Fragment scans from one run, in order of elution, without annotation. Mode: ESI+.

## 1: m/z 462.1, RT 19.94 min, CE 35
178.1 15
354.1 3
416.3 3
425.4 4
426.3 8
427.2 12
428.1 22
443.3 33
444.2 78
445.1 100
453.3 6

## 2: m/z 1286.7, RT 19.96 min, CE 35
717.6 26
845.6 9
943.7 12
1040.8 8
1057.8 5
1094.6 5
1112.7 10
1114.7 10
1130.9 6
1141.0 11
1158.8 100
1188.8 4
1224.8 9
1226.0 5
1226.9 10
1242.8 61
1250.7 8
1251.9 11
1252.9 9
1256.9 5
1268.9 69
1269.9 41

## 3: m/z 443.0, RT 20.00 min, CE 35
156.0 5
178.1 4
200.0 32
232.1 10
234.0 3
265.0 29
266.0 100
323.1 16
336.1 12
424.3 4
425.3 13
426.1 38

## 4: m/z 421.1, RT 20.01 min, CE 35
210.0 100
403.0 9
404.1 35

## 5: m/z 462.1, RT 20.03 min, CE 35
178.1 15
354.1 3
416.1 3
426.3 6
427.3 13
428.2 16
443.5 31
444.3 56
445.1 100
453.0 3

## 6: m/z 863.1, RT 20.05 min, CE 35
594.1 24
595.0 21
644.3 13
665.3 14
715.5 11
743.1 13
747.8 22
748.5 33
749.2 22
763.5 11
764.3 57
765.2 37
813.3 18
814.2 23
826.3 18
827.3 18
828.5 12
842.2 18
843.1 10
844.4 100
845.4 83
846.5 33

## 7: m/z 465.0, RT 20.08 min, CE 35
445.1 100
446.5 13
447.1 62
448.1 21

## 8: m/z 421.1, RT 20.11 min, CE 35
210.0 100
403.2 11
404.0 30

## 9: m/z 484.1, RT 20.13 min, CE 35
184.1 13
200.0 19
232.0 28
234.1 13
258.2 13
273.1 24
276.0 9
302.1 12
304.1 9
307.1 20
323.0 60
334.1 18
368.2 12
375.2 11
377.2 37
393.2 49
423.2 10
425.1 24
440.3 10
465.3 17
466.2 48
467.1 100

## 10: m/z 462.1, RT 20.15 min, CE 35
178.1 16
354.2 4
388.0 5
416.3 6
417.5 4
425.2 3
426.3 7
427.3 17
428.1 23
433.4 3
443.4 39
444.4 96
445.2 100
452.6 4
453.6 4

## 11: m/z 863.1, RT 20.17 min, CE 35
593.9 15
595.1 14
607.5 16
634.4 10
673.0 10
678.8 13
725.3 10
728.2 13
748.1 21
749.0 37
764.3 61
765.3 33
814.1 23
826.3 24
827.1 15
828.5 11
832.4 16
842.5 16
844.4 55
845.3 100
846.3 23
847.0 23

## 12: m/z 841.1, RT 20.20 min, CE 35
712.4 13
720.6 11
726.4 41
742.3 27
743.0 16
769.7 12
780.5 12
787.9 16
791.6 19
792.6 12
796.3 13
797.3 13
803.5 23
804.4 16
805.3 30
806.1 13
818.7 13
820.1 14
821.2 35
822.4 66
823.4 100
824.4 46

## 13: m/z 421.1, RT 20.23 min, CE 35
210.0 100
403.3 11
404.1 29

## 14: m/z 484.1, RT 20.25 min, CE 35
184.1 12
200.0 20
232.1 23
234.2 11
258.1 15
273.2 24
276.1 9
302.1 13
304.1 16
307.0 22
323.1 60
334.1 17
367.9 12
375.1 14
377.1 45
393.1 62
423.0 9
425.1 28
440.2 9
465.2 17
466.1 57
467.1 100

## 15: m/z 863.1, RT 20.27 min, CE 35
425.4 11
579.1 10
593.5 12
594.5 17
595.3 16
652.2 11
734.1 14
743.4 11
748.3 41
749.2 19
764.3 50
765.2 31
812.9 14
813.6 10
818.3 20
827.4 15
828.3 17
830.3 11
843.2 12
844.6 100
845.5 79
846.5 22

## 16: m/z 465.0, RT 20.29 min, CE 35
445.1 100
447.1 71
448.1 21

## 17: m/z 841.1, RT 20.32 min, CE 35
695.5 19
724.8 18
726.5 56
727.2 29
741.8 21
742.5 44
743.1 18
776.3 24
780.7 27
787.6 15
795.9 26
797.6 21
803.6 25
804.3 29
805.1 15
805.7 21
819.0 15
820.3 24
821.3 30
822.5 100
823.4 69
824.3 78

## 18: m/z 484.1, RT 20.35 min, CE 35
184.1 13
200.0 20
232.0 30
234.1 12
258.1 21
273.0 29
276.3 10
302.1 11
304.0 11
307.1 24
323.0 60
334.0 22
368.2 14
375.2 15
377.2 47
393.0 64
423.2 13
425.2 23
440.3 10
465.2 22
466.2 67
467.2 100

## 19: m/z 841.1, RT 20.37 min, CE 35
446.1 12
569.1 14
631.7 11
709.1 14
726.4 60
742.4 52
743.3 23
750.2 10
751.5 12
777.8 13
781.1 27
791.4 23
803.4 15
804.4 29
805.3 35
806.6 14
811.2 12
820.6 23
821.3 17
822.6 85
823.5 100
824.4 28

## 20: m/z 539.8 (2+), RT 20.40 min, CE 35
401.9 8
405.8 5
424.7 6
425.5 13
433.9 100
437.3 10
457.4 9
483.4 15
508.0 29
521.3 8
522.3 14
527.4 7
530.3 4
531.2 11
552.3 12
642.5 3
674.5 4
738.5 74
739.5 21
866.6 28
867.7 9
913.5 4

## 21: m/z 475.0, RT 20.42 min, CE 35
264.0 4
265.9 22
295.9 21
296.9 4
297.9 12
338.7 3
429.8 9
439.0 5
440.1 3
456.2 7
457.2 33
458.0 100

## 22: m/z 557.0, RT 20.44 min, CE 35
250.1 6
263.1 3
331.1 16
339.0 52
349.1 3
364.8 4
383.1 100
441.9 21
443.1 11
459.1 72
513.4 4
538.0 4
539.1 14
540.1 9
547.4 3

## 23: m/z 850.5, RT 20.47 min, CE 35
292.0 8
310.2 10
314.3 21
385.1 8
413.3 8
420.3 26
421.2 30
438.3 21
531.4 8
537.4 17
541.4 10
573.4 11
588.3 11
591.4 8
605.4 7
608.5 100
659.4 9
686.4 8
704.6 20
752.2 13
832.6 22
833.5 16

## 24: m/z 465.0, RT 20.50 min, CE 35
445.1 100
447.0 56
448.2 15

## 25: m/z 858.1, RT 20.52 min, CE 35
444.1 8
566.3 17
584.5 13
589.1 11
637.1 21
708.5 21
726.5 45
729.4 8
744.0 14
759.4 31
760.1 43
808.6 27
813.6 10
819.7 9
821.9 11
822.7 13
828.2 15
837.0 14
838.2 13
839.4 28
840.4 100
841.5 27

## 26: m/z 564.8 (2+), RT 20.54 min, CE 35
246.2 9
297.1 6
354.2 11
443.3 21
444.2 29
445.1 32
467.0 100
483.2 18
485.1 6
513.4 69
529.1 6
546.5 32
547.3 41
548.2 11
555.6 10
598.2 13
616.3 9
628.5 62
757.5 9
814.4 17
865.4 10
885.5 9

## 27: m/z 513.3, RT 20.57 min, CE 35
155.1 7
175.1 24
268.3 17
303.0 7
311.2 22
338.6 11
339.3 25
356.1 11
381.3 8
399.0 5
451.5 6
453.4 22
461.3 8
464.0 20
477.1 6
478.3 16
479.4 20
494.1 13
495.3 86
496.3 100
503.1 6
504.1 25

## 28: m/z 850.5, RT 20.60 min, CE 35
292.1 8
310.1 11
314.2 17
413.3 8
420.4 24
421.3 30
438.3 25
537.6 15
541.3 9
573.4 12
576.4 9
581.1 9
588.3 10
608.4 100
659.4 12
704.4 19
752.0 27
814.2 8
815.5 9
831.7 12
832.6 25
833.5 24

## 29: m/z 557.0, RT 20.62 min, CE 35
250.1 7
263.0 3
330.9 15
339.0 52
349.0 3
364.9 4
383.0 100
442.0 18
443.1 11
459.0 76
538.1 4
539.1 11
540.0 9
547.5 4

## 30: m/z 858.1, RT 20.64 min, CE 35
566.4 12
584.4 12
708.5 28
726.5 21
730.5 15
743.9 22
757.3 11
759.0 19
759.7 21
760.4 27
784.7 10
794.3 10
805.5 10
814.6 10
821.8 15
822.6 11
837.2 15
838.0 14
839.4 56
840.5 100
841.4 21
843.6 14

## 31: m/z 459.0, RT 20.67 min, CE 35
244.1 4
250.1 12
266.0 6
331.0 11
339.0 43
348.9 3
350.0 4
352.1 33
382.9 100
401.1 3
440.3 8
441.3 29
442.1 39

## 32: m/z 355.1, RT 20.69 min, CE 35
178.1 4
267.0 100
285.1 16
336.4 6
337.2 17
338.1 11
339.2 4

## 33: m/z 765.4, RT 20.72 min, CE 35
242.1 17
341.3 26
373.4 6
390.2 7
391.3 9
407.6 5
408.3 24
425.2 8
459.3 6
476.4 7
489.2 8
504.4 6
507.3 35
524.5 16
635.4 6
729.7 13
730.6 25
731.6 21
735.7 10
746.9 23
747.6 100
748.6 59

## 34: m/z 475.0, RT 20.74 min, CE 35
264.0 5
265.9 21
295.9 22
297.0 5
298.1 10
338.8 4
429.9 10
431.0 4
439.0 6
440.0 4
456.6 10
457.4 31
458.1 100

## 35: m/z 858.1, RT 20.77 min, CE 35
423.3 12
441.2 14
647.4 16
677.2 26
694.5 13
708.6 15
726.5 18
742.4 13
743.7 13
759.4 19
760.1 30
808.5 22
819.5 18
821.7 15
822.3 15
827.3 12
836.5 12
837.6 12
838.5 40
839.7 71
840.6 100
841.5 42

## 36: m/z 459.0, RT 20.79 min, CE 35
244.1 4
250.1 11
266.1 4
331.1 11
338.4 5
339.1 37
349.0 3
350.1 4
352.1 30
364.9 4
383.0 100
401.1 4
440.4 8
441.3 26
442.1 40

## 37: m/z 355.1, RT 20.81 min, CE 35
178.1 3
267.0 100
285.0 17
336.4 5
337.2 16
338.2 10
339.1 4

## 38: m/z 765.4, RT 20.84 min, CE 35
242.2 15
245.0 6
340.6 5
341.3 29
390.3 8
391.4 9
408.2 26
425.3 8
476.4 9
489.4 8
504.4 7
507.4 27
524.3 12
635.3 8
717.5 11
729.5 10
730.5 35
731.6 23
735.5 10
746.9 22
747.6 100
748.5 56

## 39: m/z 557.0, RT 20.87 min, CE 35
250.0 6
263.0 4
331.0 15
339.0 54
349.1 3
364.9 4
383.0 100
441.5 5
442.1 17
443.2 11
459.0 75
538.4 5
539.2 9
540.2 9

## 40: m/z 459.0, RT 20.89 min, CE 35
232.0 4
244.3 3
250.0 14
266.0 6
331.1 9
338.9 42
350.0 3
352.1 33
365.0 4
383.0 100
401.1 3
440.4 6
441.3 27
442.1 40

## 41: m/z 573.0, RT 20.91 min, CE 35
339.1 3
383.1 27
442.0 3
459.1 100
474.3 5
475.1 22
555.3 5

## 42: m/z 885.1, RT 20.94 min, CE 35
444.9 4
465.2 6
496.5 6
513.4 100
675.1 5
762.1 4
769.3 3
770.3 4
771.2 4
786.0 7
787.1 6
840.8 4
844.2 23
848.4 4
849.6 4
854.3 6
855.4 9
863.0 4
864.1 3
865.0 10
866.4 17
867.4 19

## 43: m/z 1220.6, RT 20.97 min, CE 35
873.6 3
953.5 3
1129.6 4
1156.7 100
1202.7 4

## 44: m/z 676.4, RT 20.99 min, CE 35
240.2 20
242.9 17
258.2 51
270.1 50
276.2 49
287.9 33
354.2 15
373.3 19
389.3 63
399.2 24
401.1 41
467.2 14
484.2 21
485.2 17
494.3 24
502.4 77
512.3 40
530.3 45
628.6 21
640.2 15
657.6 28
658.5 100

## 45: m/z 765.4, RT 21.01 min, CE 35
242.1 19
245.1 6
341.2 36
390.1 8
391.2 14
408.3 26
476.3 10
489.5 6
490.4 7
507.4 32
524.4 14
556.3 6
573.3 7
635.3 7
717.6 8
729.4 13
730.5 34
731.5 29
735.7 9
746.9 28
747.6 100
748.5 62

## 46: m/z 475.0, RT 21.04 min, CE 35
263.9 4
266.0 21
295.9 21
297.1 4
298.0 12
366.0 4
430.0 4
430.9 5
439.1 6
440.1 3
456.4 4
457.2 29
458.0 100

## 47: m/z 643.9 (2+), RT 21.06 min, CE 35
472.5 33
529.3 15
530.3 11
536.4 96
537.0 11
579.2 11
601.6 13
604.4 24
610.9 23
611.8 17
625.0 34
626.0 34
626.8 14
634.1 39
635.1 66
717.5 22
943.6 100
944.6 16
1057.7 47
1071.7 11
1140.7 16
1158.7 50

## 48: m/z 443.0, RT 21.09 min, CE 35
156.0 6
200.0 36
232.1 8
234.1 4
265.0 28
266.0 100
323.0 16
336.1 13
384.0 3
425.3 16
426.1 41

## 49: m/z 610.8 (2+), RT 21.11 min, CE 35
219.1 23
315.2 14
333.2 16
348.2 35
419.2 14
443.3 14
444.2 16
461.3 57
547.5 10
548.3 17
560.4 50
578.9 58
593.2 12
601.9 18
661.3 26
673.5 49
760.4 47
802.5 53
873.5 100
888.4 16
1002.6 53
1017.6 18

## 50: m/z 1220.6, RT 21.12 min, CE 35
953.5 3
1017.5 3
1129.6 4
1156.7 100
1202.7 4

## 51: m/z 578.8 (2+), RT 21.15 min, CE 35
211.0 5
370.0 10
383.0 9
443.2 7
459.1 6
461.3 6
465.2 5
483.0 10
506.9 4
542.5 100
560.3 13
561.2 11
562.0 9
568.9 5
570.0 9
673.5 7
696.4 7
873.6 19
874.6 5
953.5 5
1083.6 33
1084.7 12

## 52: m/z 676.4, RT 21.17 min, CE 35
240.1 19
258.1 45
270.2 38
276.2 44
288.0 35
356.2 16
383.2 19
389.4 55
399.1 29
401.2 30
417.2 15
449.1 18
484.3 20
485.3 21
494.3 27
502.3 64
512.3 53
530.3 35
542.3 18
628.5 20
657.3 20
658.4 100

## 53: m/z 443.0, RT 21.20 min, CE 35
156.1 6
178.1 3
200.0 35
232.0 9
265.0 26
266.0 100
323.0 15
336.1 11
384.1 3
424.4 3
425.4 14
426.1 37

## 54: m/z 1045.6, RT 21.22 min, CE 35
391.2 4
503.3 4
521.3 8
634.3 5
652.3 4
698.7 4
741.6 8
758.5 18
827.6 5
828.6 4
845.6 8
932.6 3
983.6 6
992.7 3
997.7 8
1001.7 29
1009.7 10
1010.6 8
1015.7 35
1027.7 100
1028.7 35

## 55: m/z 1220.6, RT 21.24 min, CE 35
1017.5 3
1129.7 4
1156.6 100
1202.6 5

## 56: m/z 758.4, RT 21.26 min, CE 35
252.1 7
270.0 7
359.2 10
365.2 8
434.4 8
480.3 19
497.5 11
513.5 12
521.3 7
549.3 8
566.4 12
567.4 10
584.4 7
602.4 8
680.5 9
696.5 11
698.5 20
714.5 38
722.5 10
723.5 16
740.5 100
741.5 100

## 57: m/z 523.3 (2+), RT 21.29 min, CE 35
238.1 6
270.2 4
379.8 18
405.2 4
405.9 5
414.4 100
423.4 32
489.4 3
504.8 6
505.4 31
514.3 10
590.4 13
758.5 22
845.6 12

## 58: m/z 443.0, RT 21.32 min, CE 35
156.0 6
200.0 36
232.0 9
234.1 4
265.1 32
266.1 100
323.0 15
336.0 11
425.4 15
426.2 38

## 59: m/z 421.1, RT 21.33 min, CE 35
210.0 100
403.0 9
404.0 34

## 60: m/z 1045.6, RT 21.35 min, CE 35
391.3 4
521.3 7
634.5 4
652.5 3
698.5 4
740.8 3
741.5 8
758.6 16
827.7 4
828.5 4
845.6 7
983.7 6
997.6 9
1001.7 26
1009.7 10
1010.7 8
1011.8 3
1015.7 33
1027.7 100
1028.7 34

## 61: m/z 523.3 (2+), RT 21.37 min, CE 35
238.2 7
270.0 4
376.2 4
379.7 14
405.6 10
414.4 100
423.4 33
489.3 3
503.1 5
504.5 6
505.5 37
514.3 9
590.4 12
661.4 3
758.5 26
845.6 12

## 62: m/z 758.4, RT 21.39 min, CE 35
252.1 7
359.3 7
365.1 7
434.2 9
479.3 7
480.3 12
489.3 8
513.5 22
549.3 8
566.4 9
567.4 8
601.3 7
680.5 10
696.5 9
698.5 18
714.5 39
722.5 14
723.6 13
724.5 7
728.7 8
740.5 100
741.5 90

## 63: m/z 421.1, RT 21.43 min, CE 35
210.0 100
403.2 11
404.1 30

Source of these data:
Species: Homo sapiens
Mass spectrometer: Thermo LTQ XL
Sample: method: gel loaded with 2ug_Protein; treatment: exercise on treadmill; fraction: gel slice M; material: sweat; chromatography: Reversed phase; Easy-Spray PepMap 50µm x 150µm, 100Å, 2µm
Project: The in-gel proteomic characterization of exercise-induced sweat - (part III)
